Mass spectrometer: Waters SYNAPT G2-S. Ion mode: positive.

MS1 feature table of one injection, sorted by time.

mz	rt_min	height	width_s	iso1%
416.031	23.71	4.0e2	12	-
529.508	23.71	3.1e2	32	-
533.337	23.71	2.9e2	45	-
363.305	23.71	2.8e2	29	-
468.381	23.73	2.9e2	18	-
289.068	23.75	5.8e2	8	-
304.055	23.75	4.5e2	20	-
403.104	23.75	4.4e2	13	-
360.083	23.75	4.3e2	17	-
332.947	23.75	3.3e2	16	-
531.524	23.75	3.0e2	34	-
352.211	23.75	2.9e2	9	-
210.989	23.76	3.8e2	8	-
666.585	23.76	3.5e2	12	-
440.170	23.78	4.1e2	16	-
571.591	23.78	3.6e2	45	-
376.096	23.78	3.4e2	24	-
373.118	23.78	3.1e2	19	-
519.129	23.78	2.8e2	11	-
366.407	23.80	4.4e2	8	-
726.219	23.80	3.2e2	66	-
667.578	23.80	3.2e2	13	-
333.073	23.80	2.8e2	8	-
266.996	23.81	5.6e2	12	-
284.992	23.81	4.0e2	15	-
389.388	23.83	5.6e2	10	-
523.595	23.83	3.6e2	8	-
391.203	23.83	3.2e2	22	-
318.072	23.85	4.1e2	39	-
181.165	23.85	3.3e2	10	-
230.136	23.87	4.8e2	11	-
287.088	23.87	4.0e2	29	-
373.179	23.87	3.7e2	24	-
577.362	23.87	2.9e2	14	-
709.119	23.87	2.9e2	28	-
313.155	23.87	2.8e2	16	-
751.221	23.87	2.7e2	16	-
372.087	23.88	3.7e2	30	-
275.093	23.88	3.1e2	8	-
409.175	23.88	3.0e2	17	-
